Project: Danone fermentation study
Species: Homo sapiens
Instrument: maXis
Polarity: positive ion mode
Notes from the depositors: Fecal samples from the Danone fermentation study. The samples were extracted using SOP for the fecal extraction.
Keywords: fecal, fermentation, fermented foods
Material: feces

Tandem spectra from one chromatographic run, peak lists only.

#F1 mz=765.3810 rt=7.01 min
195.1546 22
337.1038 531
338.1083 125
366.1381 28
382.1647 21
418.2676 20
449.3367 24
450.2448 28
451.2022 35
451.2679 999
452.2728 306
453.2647 39
454.2754 20
576.3719 26
761.5718 31
762.4980 24
763.4778 79

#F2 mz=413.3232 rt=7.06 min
81.0675 11
97.0638 16
137.1284 10
149.0634 20
159.1157 9
161.1294 12
163.1477 16
165.0754 7
352.6637 7
393.3507 25
393.3853 10
395.3106 8
395.3593 16
411.2556 7
411.3062 35
411.3645 249
411.4784 11
413.3246 999

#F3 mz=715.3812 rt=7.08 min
337.0490 34
337.1042 999
338.1088 261
339.1043 32
401.2224 26
401.2632 139
402.2707 89
615.4212 115
616.4242 31

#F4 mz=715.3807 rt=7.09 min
227.1218 31
306.8731 23
337.0256 24
337.1040 999
338.1057 229
394.2991 21
401.2636 131
402.2730 24
615.4246 62
616.4342 30
617.4253 34
712.4454 25
713.4417 27

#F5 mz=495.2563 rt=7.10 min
87.0478 45
155.0085 189
173.0210 55
210.1971 60
229.0531 62
261.2497 47
275.1623 53
292.2980 44
336.2234 44
364.1825 60
383.1320 89
433.9084 49
439.1978 144
475.3161 73
478.3482 57
479.3950 129
493.3495 51
495.2578 999

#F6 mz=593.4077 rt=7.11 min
95.0868 71
101.0682 50
123.1119 72
161.1331 49
175.1134 69
187.1476 56
393.3509 284
394.3551 95
411.3091 50
411.3626 999
412.3609 235
430.3710 50
465.2427 55
573.4197 113
590.4268 758
591.3078 185
591.4352 453
593.3994 783

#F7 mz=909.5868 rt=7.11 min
149.0943 63
155.1009 59
164.9317 113
362.8090 63
449.8657 65
493.3630 65
510.2909 63
527.3424 89
541.3635 69
609.3297 79
831.3771 67
863.5687 218
866.5863 61
905.5869 61
905.6487 83
907.5339 263
907.5695 249
909.5750 999

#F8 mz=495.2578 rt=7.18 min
83.0812 46
87.0423 69
142.0858 46
161.0867 53
177.1271 44
273.0179 65
283.1794 67
284.1781 64
309.1286 46
344.1849 53
363.1433 46
363.1663 74
439.1969 89
441.2069 75
492.3416 46
493.3305 200
493.5485 47
495.2544 999

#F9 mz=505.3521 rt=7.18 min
85.0612 23
91.0584 17
110.1087 31
127.0386 23
154.0952 36
234.7693 23
335.2562 18
362.4339 19
377.1883 24
411.0749 26
429.3388 19
491.5434 22
502.3296 40
502.3796 76
503.2930 65
503.3489 37
503.3787 39
505.3480 999

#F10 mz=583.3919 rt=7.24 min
81.0294 74
89.0648 65
117.0893 139
164.0808 66
186.1275 82
277.2264 56
336.1356 67
389.2560 89
406.7492 63
567.4390 94
572.4073 69
580.4194 70
581.2701 63
581.3137 55
581.3808 59
581.4161 55
581.4464 62
583.3939 999

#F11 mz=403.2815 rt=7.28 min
99.1180 11
125.0154 14
163.0734 21
167.1093 14
171.1376 178
172.1453 10
180.1374 11
205.1125 10
223.1174 10
284.2775 11
293.2102 10
319.1722 10
320.2266 10
343.2563 13
348.2487 12
359.8080 17
400.7690 12
403.2809 999

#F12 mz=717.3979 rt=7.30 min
337.1043 999
338.1103 150
339.1092 40
403.2838 167
404.2858 32
714.4849 25
715.4317 25

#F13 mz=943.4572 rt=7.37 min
177.0281 20
179.0669 63
315.0993 145
443.1806 25
481.2706 28
483.3764 45
499.2372 40
527.2400 51
528.2413 34
545.2542 22
601.2396 49
601.3096 999
602.3112 334
603.3127 79

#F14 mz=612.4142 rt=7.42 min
81.0287 38
81.0691 55
177.1408 43
180.9898 59
186.1257 66
279.2285 40
301.1039 38
313.2068 41
382.1977 38
389.2439 53
430.3759 40
558.4402 40
570.3830 50
595.3207 41
609.3808 66
609.4932 44
609.9346 43
612.4154 999

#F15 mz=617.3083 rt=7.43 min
167.0660 36
179.0679 86
259.0313 94
269.1373 139
275.0231 87
315.0976 110
319.1873 34
401.2828 50
487.1618 45
544.2431 51
561.2304 50
573.3577 38
599.4139 46
613.9132 66
614.4273 107
615.3711 43
615.4343 85
617.3068 999

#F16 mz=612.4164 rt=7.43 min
81.0298 144
117.0867 54
124.9983 50
175.1336 94
186.1231 100
215.1468 153
275.0305 79
276.1984 54
279.2395 88
280.1774 50
319.1739 47
487.3232 59
595.3194 126
601.4265 50
609.3301 121
609.4069 121
610.4037 59
612.4139 999

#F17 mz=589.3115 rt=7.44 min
108.0900 163
117.0906 999
175.1327 272
221.0786 148
227.0850 139
233.1741 139
310.3147 165
313.2748 136
349.2662 133
397.2260 151
411.3618 168
477.1872 278
586.3566 148
586.8689 299
587.3387 163
587.3913 287
587.4437 157
589.3115 969

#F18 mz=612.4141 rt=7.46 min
87.0430 34
99.0816 35
117.0904 64
149.1312 37
180.9889 48
186.1265 70
215.1481 37
259.0345 45
269.1375 61
273.1894 35
397.2288 33
417.2436 41
608.8757 59
609.3326 145
610.3480 52
610.3781 52
610.4142 56
612.4119 999

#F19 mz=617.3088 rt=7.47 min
167.0679 63
179.0671 60
195.0631 35
259.0348 60
269.1468 57
315.0948 108
331.1083 45
389.1669 37
487.1716 46
515.2364 66
543.2331 35
561.2510 64
600.4429 38
613.9368 50
614.4319 69
615.3511 77
615.4387 114
617.3087 999

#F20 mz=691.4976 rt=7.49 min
91.0648 33
189.0976 53
234.1754 30
299.1446 33
337.1004 97
338.1013 30
346.2018 30
366.2716 41
381.0980 30
528.4111 30
577.1750 32
666.4440 30
685.3953 29
688.3582 33
689.3777 147
689.4471 55
689.4965 56
691.4946 999

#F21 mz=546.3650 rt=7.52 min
177.0549 497
179.0697 224
205.0537 151
207.0634 135
223.0615 579
241.0724 195
251.0571 890
269.0651 139
279.1238 160
325.1288 523
326.1329 127
381.1925 999
382.1970 157
455.2643 518
477.2482 245
495.2565 143
543.3907 308
544.3954 186

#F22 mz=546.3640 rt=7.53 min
169.0479 112
177.0564 414
179.0686 165
205.0506 253
223.0617 555
224.0644 165
241.0694 159
251.0536 981
269.0709 213
325.1284 353
326.1299 123
381.1912 999
382.1995 167
383.2017 128
455.2666 474
456.2652 115
543.3833 595
544.4013 198

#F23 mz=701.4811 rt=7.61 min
85.1030 50
183.1756 42
199.0409 68
201.1505 43
259.2104 42
263.0583 46
288.2059 43
300.1369 44
365.1292 44
401.3495 42
419.2301 57
687.4790 55
698.4429 80
698.5497 60
698.7348 48
699.4254 64
699.4999 87
701.4815 999

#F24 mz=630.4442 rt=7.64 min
81.0295 302
101.0689 197
117.0879 999
137.1064 239
175.1343 415
186.1238 625
215.1439 390
233.1716 264
244.1670 361
273.1914 462
317.1757 214
505.3251 269
577.3962 252
619.3904 575
619.8950 302
622.4016 206
627.4327 197
630.4505 239

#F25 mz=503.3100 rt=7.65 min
133.0931 107
157.1245 90
168.0609 83
171.0996 78
243.0386 154
271.1057 133
309.2777 348
310.2818 258
313.2751 315
329.1965 83
373.1706 192
390.2878 99
429.2468 239
500.3751 97
501.3068 104
501.3592 130
501.3831 180
503.3138 999

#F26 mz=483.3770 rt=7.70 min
91.0549 14
107.0861 11
125.0951 15
227.1334 11
233.0721 11
239.1523 10
240.2357 10
261.1006 9
334.3275 11
378.9694 13
423.3215 14
442.4453 10
468.3929 14
480.5426 19
481.2693 15
481.3554 245
481.5677 15
483.3783 999

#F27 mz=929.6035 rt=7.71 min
124.1337 83
167.0674 66
267.1445 73
323.0866 87
383.2732 133
402.3009 118
483.3848 114
515.3708 81
527.1849 68
533.3677 102
577.3882 207
766.8791 87
923.0565 73
925.6450 89
926.5864 77
926.6588 178
927.5422 91
929.5936 999

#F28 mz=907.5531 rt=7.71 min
133.0885 50
149.0664 64
174.0689 53
308.2974 55
380.3390 76
416.2462 121
455.2565 65
485.3777 55
523.3639 77
618.4766 50
796.2371 62
848.0184 55
903.6331 76
904.5873 79
905.0991 65
905.5457 55
905.6359 103
907.5472 999

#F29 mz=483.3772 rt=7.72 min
81.0739 11
83.0842 14
99.1190 10
119.0855 9
125.0936 28
168.1355 9
173.0967 9
189.1119 21
195.1190 10
205.1550 10
366.7742 9
463.7231 12
471.5694 10
480.5505 45
481.2761 12
481.3607 130
481.5514 32
483.3795 999

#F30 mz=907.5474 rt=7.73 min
161.1292 46
163.1472 49
193.0866 51
343.1465 50
381.1366 59
477.2761 46
490.3489 88
535.4161 59
551.3286 60
567.3074 68
608.2374 47
609.3272 56
863.5522 44
903.5877 50
904.6215 47
905.5997 106
905.6664 68
907.5518 999

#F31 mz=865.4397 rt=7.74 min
239.1784 38
277.2185 39
279.1287 69
287.1295 50
308.6807 42
315.2021 45
337.1072 37
373.2113 37
419.2985 42
421.2354 41
510.4165 37
551.2594 106
551.3181 999
552.3209 314
555.3547 61
752.5544 41
861.5746 48
863.5295 683

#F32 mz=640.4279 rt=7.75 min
115.0646 106
117.0939 106
149.0556 90
215.1451 123
241.1080 83
302.2120 120
310.1562 80
325.1952 572
326.1020 80
326.2032 189
337.1038 746
338.1054 123
411.2451 106
505.3363 139
632.6274 90
637.4379 90
638.4445 94
640.4279 999

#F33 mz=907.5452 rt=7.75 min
165.0908 47
200.0640 45
293.2165 51
337.2895 54
357.0199 48
422.0445 56
461.1563 50
464.3130 47
483.3730 50
531.3470 48
547.3415 59
720.0077 50
750.4639 54
757.2293 59
903.5978 47
904.6412 76
905.6759 56
907.5500 999

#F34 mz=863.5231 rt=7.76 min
164.9254 60
211.1284 62
337.1068 93
376.1777 79
415.1780 70
464.2832 77
519.3512 83
549.3795 62
551.3143 219
552.3107 144
859.5095 94
859.5806 130
859.6531 68
860.6590 85
861.4212 70
861.5519 93
861.6000 87
863.5248 999

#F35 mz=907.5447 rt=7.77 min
308.8465 42
337.1046 41
351.9073 44
401.9579 46
447.3102 49
449.3238 69
483.3798 132
553.4959 46
591.9006 45
593.3239 156
594.3293 151
595.3171 80
667.7316 55
756.3939 46
904.6318 61
905.5330 52
905.5958 98
907.5500 999

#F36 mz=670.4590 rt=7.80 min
99.0838 45
99.1163 43
117.0928 225
175.1322 75
215.1467 46
283.2650 62
287.1936 47
325.2036 144
365.0874 55
365.1372 127
465.2659 59
631.4259 43
667.3810 70
667.4355 90
667.5089 174
667.9713 135
668.5173 236
670.4587 999

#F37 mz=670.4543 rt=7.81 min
101.0965 63
117.0895 68
139.1139 34
175.1334 65
233.0753 44
233.1741 38
325.1944 59
360.2939 38
365.1289 87
389.2486 47
447.2960 43
667.4524 89
667.5114 215
667.9804 156
668.3986 62
668.4933 79
668.5255 103
670.4553 999

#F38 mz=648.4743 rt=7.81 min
101.0912 49
115.0740 69
117.0909 303
137.1085 52
163.1487 66
175.1332 506
204.1536 97
224.1752 52
233.1677 96
251.1853 49
323.2299 59
337.1053 999
338.1133 160
367.2215 69
405.2693 58
490.3145 46
593.3831 56
645.4531 138

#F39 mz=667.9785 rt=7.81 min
81.0288 201
99.0818 229
117.0871 391
157.1201 197
215.1467 197
243.1123 190
244.1641 470
273.1876 201
325.2041 261
357.2668 355
365.1346 257
447.3072 217
659.4779 284
664.3295 205
665.3631 197
665.4247 999
666.4371 419
667.9863 395

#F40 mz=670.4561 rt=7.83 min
117.0900 74
175.1336 38
186.1242 61
244.1666 30
273.1873 34
331.2160 31
365.1357 60
389.2255 31
389.2541 29
447.2902 37
563.3884 48
659.4644 37
659.9692 64
667.5167 121
667.9835 77
668.4257 33
668.4818 104
670.4573 999

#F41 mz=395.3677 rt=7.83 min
97.9559 74
105.0692 156
106.0678 117
117.0652 109
121.1028 85
126.0550 70
131.0859 113
145.0988 82
150.1340 126
157.0997 124
161.1329 128
187.1489 93
201.1606 185
203.1885 104
215.1801 89
255.2095 143
297.2609 89
395.3709 999

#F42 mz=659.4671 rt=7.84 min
81.0308 235
99.0798 523
115.0765 228
117.0889 999
118.0987 193
157.0974 212
166.1209 209
186.1243 485
215.1478 485
233.1755 333
244.1673 457
273.1820 193
291.2152 244
331.2133 219
360.2548 171
505.3431 279
621.4064 266
657.3402 165

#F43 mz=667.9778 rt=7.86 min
117.0889 358
175.1317 222
215.1421 310
233.1718 211
269.1871 170
273.1935 396
302.2144 191
325.2027 188
331.2298 256
357.2629 283
365.1392 235
366.1353 245
389.2340 184
391.2621 164
445.2846 262
665.4278 999
666.4384 320
667.9866 266

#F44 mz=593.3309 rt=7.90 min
133.0823 42
257.0299 103
292.2054 40
300.1685 37
310.3138 68
335.1643 32
369.1363 32
391.2027 33
463.1989 62
537.2672 89
538.2650 43
539.2831 60
575.4723 55
590.4009 55
591.3627 44
591.4109 38
591.5499 35
593.3314 999

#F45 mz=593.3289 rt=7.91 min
81.0671 75
89.0594 95
93.0451 73
155.0837 89
411.3551 142
451.3341 71
461.3643 115
500.3098 69
511.2124 77
537.2629 241
538.2678 85
552.3340 69
557.4675 73
574.4507 75
590.4089 77
590.8863 71
591.4151 310
593.3279 999

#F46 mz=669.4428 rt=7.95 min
156.0993 204
273.1854 234
312.3057 244
325.2000 288
365.1375 999
366.1497 219
401.2280 184
437.2298 199
457.2727 184
562.3758 194
620.4008 224
666.4369 393
666.4920 229
666.7424 383
666.9659 358
667.3834 388
667.4412 259
667.5035 507

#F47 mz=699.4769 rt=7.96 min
115.0783 70
117.0914 105
147.1123 58
175.1313 92
186.1243 47
193.0475 52
229.0297 53
244.1644 97
307.2804 50
337.1108 109
459.3329 64
540.4694 91
691.6957 67
696.5004 95
697.0002 119
697.4085 84
697.4901 155
699.4847 999

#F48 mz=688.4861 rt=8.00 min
99.0803 190
117.0903 999
118.0949 176
138.0033 128
175.1299 330
186.1238 566
215.1459 212
233.1732 366
244.1663 255
273.1883 149
387.2296 113
447.2898 166
479.2599 272
497.2761 200
497.3015 147
563.3839 161
685.4362 130
688.4797 231

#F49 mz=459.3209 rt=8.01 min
81.0358 29
81.0673 30
95.0824 26
99.0803 26
109.0984 51
137.1334 56
163.1458 26
199.1463 47
273.1856 29
409.3478 44
427.3564 82
441.3461 40
443.2719 38
456.3461 30
457.2683 33
457.3158 31
457.3585 45
459.3272 999

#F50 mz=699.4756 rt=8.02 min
99.0791 22
117.0901 106
157.1033 25
175.1310 26
215.1443 61
227.1250 25
233.1732 26
244.1619 23
264.1904 23
273.1830 46
302.2068 48
331.2220 21
429.2743 25
447.2811 20
679.4614 28
697.0005 193
697.5029 128
699.4783 999

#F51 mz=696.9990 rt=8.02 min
101.0955 195
117.0900 999
175.1353 214
186.1192 287
215.1461 328
244.1642 232
273.1879 350
291.2177 280
311.2104 199
313.1884 203
331.2207 229
389.2473 284
417.0482 199
429.2803 199
563.3688 332
694.4663 350
694.5229 206
697.0060 907

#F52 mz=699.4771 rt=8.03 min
81.0325 36
117.0890 96
186.1219 43
215.1481 55
233.1742 69
244.1650 34
306.2843 23
311.2960 31
331.7206 29
389.2524 37
389.7710 25
447.3005 23
505.3362 39
563.3759 29
688.9888 41
696.9977 169
697.4956 95
699.4783 999

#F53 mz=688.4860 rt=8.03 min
81.0305 355
99.0788 219
117.0882 999
157.1054 196
157.1218 191
175.1341 782
186.1244 654
215.1477 516
233.1762 651
244.1691 600
273.1882 401
302.2074 208
331.2217 292
389.2452 175
447.2841 229
679.4594 266
686.4684 196
688.4896 170

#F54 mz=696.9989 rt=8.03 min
117.0905 269
175.1321 328
186.1281 210
215.1427 508
233.1723 183
255.1548 210
271.2133 160
273.1871 163
311.2899 402
505.3208 322
531.4945 151
563.3721 160
621.4242 219
679.4589 174
689.0033 234
693.4520 278
694.5065 254
697.0062 999

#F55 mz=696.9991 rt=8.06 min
117.0911 462
175.1326 309
215.1440 228
244.1634 206
255.1563 181
273.1853 194
311.2917 431
313.1859 184
331.2301 400
360.2542 297
389.2513 315
447.2925 375
476.3356 190
506.3363 162
688.4854 387
689.4772 159
694.5310 272
696.9998 999

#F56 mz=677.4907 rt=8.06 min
87.0419 280
108.0840 123
115.0696 169
117.0911 707
137.1091 311
175.1322 632
195.1512 176
204.1551 345
233.1750 478
271.9708 121
291.2151 287
337.1056 748
338.1102 186
365.1333 999
366.1392 278
408.3047 128
674.4409 133
675.4580 135

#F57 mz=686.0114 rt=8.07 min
81.0309 226
99.0799 372
115.0683 195
117.0895 999
175.1326 569
186.1232 793
215.1424 517
233.1758 343
235.1629 209
244.1727 282
273.1908 270
291.2176 212
331.2239 256
389.2532 241
465.3395 215
505.3285 322
563.3740 203
679.4608 226

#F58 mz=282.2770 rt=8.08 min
81.0692 65
95.0878 73
97.0998 73
119.0867 78
198.0482 52
217.1486 50
225.1960 65
236.1211 47
240.1531 55
241.9887 47
263.1649 44
264.2717 60
282.2779 999

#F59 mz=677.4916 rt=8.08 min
81.0725 103
101.0934 115
108.0853 183
117.0910 294
166.1284 129
173.1180 193
175.1316 317
204.1583 132
233.1718 289
291.2154 125
292.2390 113
337.1038 649
338.1058 153
365.0431 103
365.1353 999
366.1422 480
631.4180 115
673.4923 106

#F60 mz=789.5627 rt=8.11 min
184.0747 146
223.0238 108
278.2445 108
365.1452 140
397.2695 316
415.2842 146
530.4105 111
553.3486 105
747.4825 130
769.5924 157
775.5378 122
785.6026 105
786.5403 105
787.4371 113
787.5231 165
787.5779 149
788.0323 327
789.5606 999

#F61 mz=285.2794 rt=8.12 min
79.0544 87
85.0981 57
95.0851 146
101.0470 70
101.0595 70
103.0741 140
125.0962 87
131.0846 93
135.0989 83
145.0666 67
149.1356 107
159.1342 67
173.1344 80
201.1854 63
215.2008 63
229.2053 73
266.1685 73
285.2765 999

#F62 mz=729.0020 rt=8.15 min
99.0819 92
117.0846 90
175.1304 159
233.1696 97
244.1631 139
267.1717 85
357.2766 93
534.9154 86
652.4019 65
724.9837 93
725.5731 125
725.6122 116
725.8345 100
726.0080 173
726.5257 352
727.0197 88
727.4650 122
729.0034 999

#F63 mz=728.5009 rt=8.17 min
99.0785 39
117.0906 147
175.1319 86
215.1427 124
233.1753 59
255.1538 47
299.3107 51
366.1506 55
724.6062 72
724.9701 53
725.4265 75
725.4833 154
725.5994 49
725.8281 53
726.0176 143
726.4695 68
726.5259 186
728.4995 999

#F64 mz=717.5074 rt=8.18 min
99.0801 181
101.0936 121
115.0748 130
117.0900 999
140.1743 130
157.1021 166
175.1344 488
186.1231 475
215.1398 143
233.1741 488
244.1679 445
273.1845 213
291.2169 277
331.2290 253
371.2417 147
389.2527 183
447.2897 192
621.4219 132

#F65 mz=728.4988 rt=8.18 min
99.0793 37
117.0903 133
175.1333 55
186.1237 33
215.1448 53
244.1653 51
273.1893 30
302.2011 30
371.2427 31
447.2986 41
717.5142 65
724.6138 31
725.3782 29
725.4879 33
725.5216 40
726.0154 104
726.5148 80
728.5004 999

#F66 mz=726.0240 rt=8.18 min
117.0904 458
273.1860 159
337.1027 168
338.1066 121
505.3442 145
562.5396 124
593.3215 261
594.3321 198
621.3302 247
667.3306 261
718.0089 170
722.4779 126
723.3914 999
723.4830 217
723.6093 399
724.3818 406
724.4770 390
726.0287 635

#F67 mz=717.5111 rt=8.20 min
81.0310 209
99.0784 160
117.0889 999
118.0926 162
157.1085 339
175.1310 553
186.1253 806
215.1439 680
233.1758 475
244.1667 410
273.1895 227
291.2141 249
302.7083 133
306.2780 129
313.1987 171
389.2513 191
447.3028 193
679.4620 158

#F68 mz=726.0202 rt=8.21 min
117.0905 429
118.0935 104
175.1342 395
215.1469 153
233.1752 164
273.1879 220
389.2503 100
447.2918 153
621.3263 162
717.5134 190
718.5143 103
722.5919 103
723.3954 489
723.5958 214
724.0632 113
724.3956 248
724.4835 274
726.0209 999

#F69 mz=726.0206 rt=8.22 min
115.0750 340
117.0906 678
175.1321 283
186.1249 366
215.1477 265
244.1657 191
389.2517 253
533.3050 191
621.3218 229
679.4503 217
717.5068 222
722.5779 366
723.3909 895
723.5269 437
723.5943 248
724.4041 352
724.4651 999
726.0307 659

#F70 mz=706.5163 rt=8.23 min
108.0834 273
115.0743 276
117.0898 772
137.1046 276
157.1210 212
175.1334 999
176.1343 179
204.1539 240
223.0244 170
233.1756 631
262.2007 261
291.2165 398
296.0137 177
349.2616 166
365.1359 829
651.3329 486
703.4564 301
703.6415 248

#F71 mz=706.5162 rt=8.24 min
87.0429 144
99.0818 221
108.0837 273
117.0901 999
137.1063 350
175.1332 859
195.1311 146
204.1521 660
233.1741 754
234.1777 223
262.1986 238
291.2146 308
365.1333 735
367.2592 181
702.9603 300
703.4693 249
703.5368 155
703.6257 177

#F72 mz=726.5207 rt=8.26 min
117.0895 539
175.1324 513
215.1484 214
233.1744 240
273.1826 318
331.2316 240
389.2519 248
447.2948 184
505.3323 276
563.3820 220
679.4565 182
718.0056 214
723.3951 999
723.4944 188
724.3955 533
724.4655 424
724.9776 444
726.5230 829

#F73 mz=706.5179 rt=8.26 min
87.0423 386
99.0798 207
108.0856 213
115.0726 268
117.0895 982
175.1324 751
204.1541 581
233.1753 961
262.1974 193
291.2170 484
320.2366 190
333.0313 380
365.1348 999
366.1438 250
702.9489 179
703.4495 207
703.5283 202
703.6350 199

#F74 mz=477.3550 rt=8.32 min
124.9347 30
127.1120 58
137.1304 54
149.1310 68
163.1569 28
168.1457 32
188.0126 32
197.0136 37
203.8566 31
275.2472 45
296.9594 29
305.1734 49
361.1974 32
362.2069 35
443.3802 40
474.7514 28
475.2918 36
477.3562 999
